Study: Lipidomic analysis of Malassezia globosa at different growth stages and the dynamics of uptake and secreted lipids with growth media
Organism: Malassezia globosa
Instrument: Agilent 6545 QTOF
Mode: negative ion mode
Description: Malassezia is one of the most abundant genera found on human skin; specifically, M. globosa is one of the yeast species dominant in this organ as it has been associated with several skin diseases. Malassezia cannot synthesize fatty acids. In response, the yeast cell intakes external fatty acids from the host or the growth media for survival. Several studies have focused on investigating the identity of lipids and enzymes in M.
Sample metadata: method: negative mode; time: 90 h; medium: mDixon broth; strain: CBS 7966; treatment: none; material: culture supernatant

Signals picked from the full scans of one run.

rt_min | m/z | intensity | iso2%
0.74 | 275.055 | 1.4e3 | -
0.74 | 217.070 | 1.2e3 | -
0.74 | 343.033 | 1.2e3 | -
0.74 | 205.052 | 1.1e3 | -
0.74 | 329.054 | 1.0e3 | -
0.75 | 163.039 | 2.7e3 | -
0.75 | 207.046 | 1.6e3 | -
0.75 | 206.050 | 1.6e3 | -
0.75 | 165.035 | 1.4e3 | -
0.75 | 162.043 | 1.2e3 | -
0.75 | 168.836 | 1.0e3 | -
0.75 | 119.947 | 9.7e2 | -
0.75 | 223.798 | 2.0e3 | -
0.76 | 170.833 | 1.2e3 | -
0.76 | 225.795 | 1.1e3 | -
0.76 | 135.006 | 9.6e2 | -
0.77 | 1221.672 | 1.9e3 | 36
0.77 | 1309.724 | 1.9e3 | 36
0.77 | 1265.697 | 2.0e3 | -
0.77 | 1353.750 | 1.6e3 | 41
0.77 | 1134.620 | 1.2e3 | -
0.77 | 291.081 | 1.1e3 | -
0.77 | 938.885 | 1.0e3 | -
0.77 | 694.897 | 1.0e3 | -
0.77 | 167.836 | 9.6e2 | -
0.78 | 1177.647 | 2.1e3 | 28
0.78 | 682.913 | 2.1e3 | 48
0.78 | 487.307 | 1.5e3 | -
0.78 | 719.372 | 1.5e3 | -
0.78 | 807.425 | 1.4e3 | -
0.78 | 1397.776 | 1.2e3 | -
0.78 | 169.834 | 1.2e3 | -
0.78 | 290.985 | 1.2e3 | -
0.79 | 708.912 | 1.6e3 | 55
0.79 | 1089.593 | 1.4e3 | -
0.79 | 172.830 | 1.0e3 | -
0.79 | 460.271 | 1.6e3 | -
0.79 | 289.042 | 1.3e3 | -
0.79 | 742.880 | 1.3e3 | -
0.79 | 617.042 | 1.2e3 | -
0.79 | 197.808 | 1.2e3 | -
0.79 | 851.452 | 1.2e3 | -
0.80 | 277.908 | 1.3e3 | -
0.80 | 648.947 | 1.1e3 | -
0.80 | 453.287 | 1.0e3 | -
0.81 | 125.097 | 2.4e3 | -
0.81 | 636.961 | 9.9e2 | -
0.81 | 514.285 | 2.1e3 | -
0.81 | 341.036 | 9.4e2 | -
0.81 | 545.004 | 9.4e2 | -
0.82 | 449.034 | 2.3e3 | -
0.82 | 619.041 | 1.1e3 | -
0.82 | 768.878 | 1.1e3 | -
0.82 | 710.980 | 9.5e2 | -
0.82 | 419.024 | 2.1e3 | -
0.82 | 451.031 | 1.6e3 | -
0.83 | 673.008 | 2.5e3 | 47
0.83 | 107.025 | 2.1e3 | -
0.83 | 219.042 | 1.9e3 | -
0.83 | 387.996 | 1.9e3 | -
0.83 | 392.010 | 1.8e3 | -
0.83 | 390.013 | 1.5e3 | -
0.83 | 558.024 | 1.2e3 | -
0.83 | 591.152 | 1.1e3 | -
0.84 | 249.052 | 2.7e3 | -
0.84 | 434.020 | 2.1e3 | -
0.84 | 671.011 | 2.1e3 | -
0.84 | 158.976 | 1.8e3 | -
0.84 | 269.140 | 1.1e3 | -
0.84 | 307.073 | 1.1e3 | -
0.84 | 148.040 | 1.1e3 | -
0.84 | 669.024 | 1.0e3 | -
0.84 | 121.041 | 1.0e3 | -
0.84 | 393.006 | 2.7e3 | -
0.84 | 237.052 | 2.6e3 | -
0.84 | 768.305 | 2.4e3 | -
0.84 | 490.283 | 2.2e3 | -
0.84 | 438.993 | 2.2e3 | -
0.84 | 183.102 | 2.1e3 | -
0.84 | 957.606 | 2.1e3 | -
0.84 | 407.005 | 1.7e3 | -
0.84 | 406.021 | 1.5e3 | -
0.84 | 409.002 | 1.5e3 | -
0.84 | 531.113 | 1.5e3 | -
0.84 | 463.014 | 1.3e3 | -
0.84 | 491.286 | 1.3e3 | -
0.84 | 530.113 | 1.3e3 | -
0.84 | 661.214 | 1.2e3 | -
0.84 | 421.001 | 1.2e3 | -
0.84 | 263.049 | 1.2e3 | -
0.84 | 816.989 | 1.1e3 | -
0.84 | 1416.900 | 1.0e3 | 51
0.84 | 722.928 | 1.0e3 | -
0.84 | 106.029 | 9.4e2 | -
0.85 | 163.034 | 2.6e3 | -
0.85 | 483.115 | 2.1e3 | -
0.85 | 937.599 | 2.1e3 | -
0.85 | 461.021 | 1.4e3 | -
0.85 | 647.199 | 1.4e3 | -
0.85 | 171.103 | 1.3e3 | -
0.85 | 493.096 | 1.1e3 | -
0.85 | 122.025 | 1.1e3 | -
0.85 | 532.109 | 1.1e3 | -
0.85 | 696.929 | 1.0e3 | -
0.85 | 283.155 | 9.8e2 | -
0.85 | 1432.872 | 9.6e2 | -
0.85 | 955.606 | 9.4e2 | -
0.85 | 481.116 | 2.4e3 | -
0.85 | 153.016 | 2.1e3 | -
0.85 | 488.106 | 2.1e3 | -
0.85 | 532.290 | 1.4e3 | -
0.85 | 169.124 | 1.4e3 | -
0.85 | 108.021 | 1.4e3 | -
0.85 | 139.113 | 1.2e3 | -
0.85 | 208.098 | 1.2e3 | -
0.85 | 166.015 | 1.1e3 | -
0.85 | 649.195 | 9.9e2 | -
0.85 | 122.035 | 9.4e2 | -
0.85 | 967.568 | 9.4e2 | -
0.86 | 113.098 | 2.5e3 | -
0.86 | 185.100 | 1.2e3 | -
0.86 | 790.496 | 1.1e3 | -
0.86 | 504.298 | 9.4e2 | -
0.86 | 527.299 | 2.0e3 | -
0.86 | 285.172 | 1.2e3 | -
0.86 | 415.109 | 1.2e3 | -
0.86 | 724.995 | 1.2e3 | 79
0.86 | 633.183 | 9.7e2 | -
0.87 | 273.172 | 2.8e3 | -
0.87 | 897.619 | 2.2e3 | -
0.87 | 464.990 | 1.3e3 | -
0.87 | 778.304 | 1.0e3 | -
0.87 | 511.303 | 1.8e3 | -
0.87 | 411.995 | 1.2e3 | -
0.88 | 462.994 | 2.5e3 | -
0.88 | 290.995 | 1.1e3 | -
0.88 | 292.993 | 1.1e3 | -
0.89 | 490.299 | 2.3e3 | -
0.89 | 447.337 | 1.7e3 | -
0.89 | 197.118 | 1.5e3 | -
0.90 | 242.177 | 2.6e3 | -
0.90 | 915.576 | 1.5e3 | -
0.90 | 520.330 | 1.3e3 | -
0.90 | 926.620 | 1.2e3 | -
0.90 | 770.305 | 1.1e3 | -
0.90 | 489.304 | 1.1e3 | -
0.90 | 756.895 | 1.1e3 | -
0.90 | 560.287 | 2.3e3 | -
0.90 | 876.562 | 2.3e3 | 28
0.90 | 287.187 | 2.2e3 | -
0.90 | 327.218 | 2.1e3 | -
0.90 | 421.228 | 2.0e3 | -
0.90 | 343.213 | 1.8e3 | -
0.90 | 183.139 | 1.7e3 | -
0.90 | 898.586 | 1.4e3 | -
0.90 | 880.578 | 1.4e3 | -
0.90 | 242.140 | 1.3e3 | -
0.90 | 786.499 | 1.1e3 | -
0.90 | 758.471 | 1.0e3 | -
0.90 | 271.192 | 9.9e2 | -
0.91 | 265.149 | 2.7e3 | -
0.91 | 747.490 | 2.1e3 | -
0.91 | 479.284 | 1.9e3 | -
0.91 | 353.201 | 1.6e3 | -
0.91 | 813.553 | 1.6e3 | -
0.91 | 567.284 | 1.5e3 | -
0.91 | 868.560 | 1.4e3 | -
0.91 | 914.602 | 1.4e3 | -
0.91 | 311.187 | 1.4e3 | -
0.91 | 369.230 | 1.4e3 | -
0.91 | 544.190 | 1.4e3 | -
0.91 | 594.297 | 1.3e3 | -
0.91 | 881.582 | 1.3e3 | -
0.91 | 381.232 | 1.3e3 | -
0.91 | 496.297 | 1.2e3 | -
0.91 | 523.289 | 1.1e3 | -
0.91 | 872.589 | 1.1e3 | -
0.91 | 408.921 | 1.1e3 | -
0.91 | 772.485 | 9.7e2 | -
0.91 | 480.325 | 9.5e2 | -
0.91 | 162.026 | 9.5e2 | -
0.91 | 219.060 | 2.6e3 | -
0.91 | 435.276 | 2.2e3 | 34
0.91 | 495.299 | 2.2e3 | -
0.91 | 309.175 | 2.0e3 | -
0.91 | 325.202 | 1.7e3 | -
0.91 | 454.330 | 1.7e3 | -
0.91 | 475.269 | 1.6e3 | -
0.91 | 595.293 | 1.4e3 | -
0.91 | 853.525 | 1.3e3 | -
0.91 | 209.118 | 1.1e3 | -
0.91 | 1261.803 | 1.0e3 | -
0.91 | 853.563 | 1.0e3 | -
0.91 | 104.997 | 1.0e3 | -
0.91 | 324.183 | 9.4e2 | -
0.92 | 450.291 | 2.4e3 | -
0.92 | 337.206 | 1.9e3 | -
0.92 | 840.569 | 1.7e3 | -
0.92 | 132.013 | 1.4e3 | -
0.92 | 297.153 | 1.3e3 | -
